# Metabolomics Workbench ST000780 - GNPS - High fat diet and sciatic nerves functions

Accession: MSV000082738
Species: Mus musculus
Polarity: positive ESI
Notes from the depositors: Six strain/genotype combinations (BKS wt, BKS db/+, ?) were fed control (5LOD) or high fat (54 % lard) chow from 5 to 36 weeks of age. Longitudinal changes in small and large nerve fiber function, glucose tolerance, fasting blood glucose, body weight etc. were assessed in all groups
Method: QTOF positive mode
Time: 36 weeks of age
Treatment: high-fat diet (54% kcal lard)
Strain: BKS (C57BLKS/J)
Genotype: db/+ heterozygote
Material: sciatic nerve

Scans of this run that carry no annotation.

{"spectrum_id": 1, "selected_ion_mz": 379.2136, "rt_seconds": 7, "ms2": [[149.0155, 16], [154.9237, 10], [172.9355, 6], [196.9331, 12], [214.9426, 100], [232.9506, 7], [256.9524, 26], [256.9875, 16], [258.9516, 33], [274.9965, 6], [279.0784, 5], [280.0835, 17], [318.9582, 5], [318.9839, 7]]}

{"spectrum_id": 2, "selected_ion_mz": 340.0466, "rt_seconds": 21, "ms2": [[71.0385, 12], [73.0355, 7], [88.0643, 13], [90.0615, 6], [177.0435, 32], [179.0400, 100], [181.0368, 35], [232.0438, 5], [285.0458, 5], [287.0438, 10]]}

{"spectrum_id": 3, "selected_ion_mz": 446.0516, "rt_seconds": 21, "ms2": [[88.0638, 8], [177.0426, 72], [179.0401, 100], [181.0370, 20], [232.0429, 15], [234.0398, 6], [283.0492, 16], [285.0458, 59], [287.0429, 38], [336.0519, 7], [338.0495, 49], [340.0462, 51], [393.0482, 7], [446.0560, 9]]}

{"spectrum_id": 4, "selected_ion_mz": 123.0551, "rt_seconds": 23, "ms2": [[53.0390, 24], [78.0313, 43], [80.0469, 100], [96.0397, 6], [106.0221, 5]]}

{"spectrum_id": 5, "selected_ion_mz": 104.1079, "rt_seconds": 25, "ms2": [[58.0681, 44], [59.0756, 4], [60.0840, 55], [104.1093, 100]]}

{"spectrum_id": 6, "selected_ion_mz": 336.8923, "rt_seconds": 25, "ms2": [[136.9397, 22], [138.9382, 100], [140.9367, 23], [236.9147, 50], [238.9147, 45], [336.8896, 19]]}

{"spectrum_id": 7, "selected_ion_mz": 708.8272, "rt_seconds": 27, "ms2": [[136.9403, 24], [218.9427, 17], [234.9167, 53], [316.9197, 62], [332.8940, 69], [414.8951, 50], [430.8676, 8], [512.8734, 88], [528.8481, 15], [610.8503, 100], [708.8256, 57]]}

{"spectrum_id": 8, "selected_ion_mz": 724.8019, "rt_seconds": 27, "ms2": [[136.9403, 20], [234.9173, 69], [332.8941, 99], [430.8714, 28], [528.8481, 90], [626.8215, 100], [724.8041, 36]]}

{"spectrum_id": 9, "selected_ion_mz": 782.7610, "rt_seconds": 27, "ms2": [[234.9183, 31], [292.8770, 59], [308.8485, 57], [316.9195, 24], [332.8935, 39], [390.8537, 16], [406.8255, 16], [488.8292, 87], [504.7990, 38], [586.8047, 92], [602.7716, 59], [610.8461, 14], [684.7835, 33], [782.7570, 100]]}

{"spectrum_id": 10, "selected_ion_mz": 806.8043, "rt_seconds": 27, "ms2": [[136.9402, 17], [218.9414, 8], [234.9174, 54], [316.9207, 47], [332.8927, 97], [414.8978, 44], [430.8708, 18], [512.8727, 77], [528.8434, 46], [610.8476, 100], [626.8186, 48], [708.8267, 32], [806.8004, 78]]}

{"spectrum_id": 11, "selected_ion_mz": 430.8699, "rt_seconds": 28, "ms2": [[136.9408, 94], [234.9186, 100], [332.8960, 72], [430.8721, 10]]}

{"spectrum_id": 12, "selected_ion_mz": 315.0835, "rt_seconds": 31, "ms2": [[59.0625, 5], [98.9761, 2], [136.9391, 2], [159.0023, 2], [176.8741, 3], [196.9502, 2], [212.2023, 2], [212.8484, 2], [216.9360, 2], [232.9933, 41], [254.9042, 7], [254.9727, 31], [280.1942, 2], [315.0844, 100]]}

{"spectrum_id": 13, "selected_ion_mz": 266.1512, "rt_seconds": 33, "ms2": [[55.0565, 2], [68.0516, 2], [81.0720, 2], [83.0832, 3], [86.0620, 8], [107.0816, 4], [107.0927, 2], [125.0927, 2], [168.1365, 5], [249.0735, 11], [249.0962, 2], [249.1096, 2], [249.1910, 3], [266.1511, 100]]}

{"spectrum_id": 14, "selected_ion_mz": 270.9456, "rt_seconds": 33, "ms2": [[112.8953, 100], [172.9093, 13], [175.1580, 25]]}

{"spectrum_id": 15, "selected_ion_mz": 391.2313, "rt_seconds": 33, "ms2": [[112.9004, 7], [121.0010, 20], [149.0240, 70], [164.9877, 9], [232.9955, 4], [279.1543, 8], [292.8667, 8], [292.8817, 27], [293.1471, 6], [330.9552, 32], [391.2333, 100]]}

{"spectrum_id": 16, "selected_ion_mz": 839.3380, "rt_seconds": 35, "ms2": [[425.1354, 31], [453.1669, 100], [839.3347, 11]]}

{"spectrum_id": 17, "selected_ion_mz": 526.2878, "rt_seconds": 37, "ms2": [[111.0909, 25], [112.0874, 100], [526.2859, 40]]}

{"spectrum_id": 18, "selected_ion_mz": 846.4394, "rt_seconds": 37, "ms2": [[119.0854, 12], [281.1376, 7], [415.2094, 100], [432.2359, 42], [846.4367, 16]]}

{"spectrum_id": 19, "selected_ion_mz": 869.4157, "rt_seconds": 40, "ms2": [[453.1656, 42], [454.1694, 61], [455.1668, 100]]}

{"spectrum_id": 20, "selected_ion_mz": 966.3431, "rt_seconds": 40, "ms2": [[453.1667, 100], [454.1691, 98], [551.1455, 33], [552.1362, 40], [552.1511, 11], [868.3681, 26], [966.3452, 23]]}

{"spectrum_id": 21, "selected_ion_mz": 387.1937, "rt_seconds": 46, "ms2": [[175.0151, 44], [227.0477, 5], [231.0771, 6], [275.0658, 12], [314.1243, 11], [331.1306, 100], [370.1844, 12], [387.1922, 89]]}

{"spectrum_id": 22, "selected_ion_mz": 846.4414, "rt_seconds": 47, "ms2": [[119.0856, 10], [281.1371, 6], [415.2093, 100], [432.2365, 27], [846.4374, 9]]}

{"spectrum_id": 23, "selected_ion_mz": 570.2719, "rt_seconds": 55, "ms2": [[89.0623, 4], [133.0844, 6], [156.0405, 4], [156.0756, 4], [221.1168, 11], [277.1796, 7], [294.2061, 11], [371.2242, 19], [385.2729, 100], [553.4240, 6]]}

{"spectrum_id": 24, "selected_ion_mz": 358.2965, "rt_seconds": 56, "ms2": [[85.0298, 13], [152.0616, 3], [196.9183, 3], [229.0413, 4], [256.9646, 22], [299.1633, 5], [299.2226, 6], [341.0937, 54], [358.2947, 100]]}

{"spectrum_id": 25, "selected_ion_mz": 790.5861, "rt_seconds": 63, "ms2": [[59.0510, 1], [117.0912, 2], [175.1319, 4], [233.1743, 3], [291.2169, 1], [349.2593, 1], [407.2958, 1], [465.3368, 1], [605.5478, 19], [773.5598, 11], [790.5818, 100]]}

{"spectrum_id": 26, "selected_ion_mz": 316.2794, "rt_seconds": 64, "ms2": [[69.0714, 4], [83.0867, 4], [97.1037, 6], [137.1290, 5], [141.1288, 5], [161.1322, 7], [179.1694, 4], [207.1738, 6], [245.2294, 7], [256.2621, 21], [256.9643, 8], [263.2355, 19], [281.2480, 100], [299.2571, 46]]}

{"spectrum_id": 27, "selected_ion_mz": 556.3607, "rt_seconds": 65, "ms2": [[100.1131, 10], [119.0840, 5], [161.1311, 6], [257.1357, 9], [261.1112, 4], [273.1298, 3], [371.2231, 6], [380.1497, 10], [398.1435, 7], [415.2537, 3], [439.2498, 4], [457.2530, 12], [539.4183, 8], [556.3589, 100]]}

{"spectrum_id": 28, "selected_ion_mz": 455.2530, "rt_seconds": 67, "ms2": [[59.0631, 56], [455.2530, 100]]}

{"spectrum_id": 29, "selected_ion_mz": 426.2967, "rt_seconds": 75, "ms2": [[59.0649, 2], [87.0396, 3], [100.1122, 31], [100.1207, 4], [103.0408, 13], [119.0846, 18], [133.0609, 7], [149.0201, 5], [207.1026, 7], [285.2401, 12], [327.1921, 18], [336.8708, 6], [354.8684, 4], [426.3022, 100]]}

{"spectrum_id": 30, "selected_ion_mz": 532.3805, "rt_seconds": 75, "ms2": [[89.0615, 2], [133.0878, 7], [133.0978, 3], [165.0922, 3], [233.1878, 6], [235.1372, 3], [277.2198, 11], [321.2482, 3], [337.1986, 2], [403.2271, 16], [471.3245, 2], [472.2695, 3], [515.3624, 39], [532.3806, 100]]}
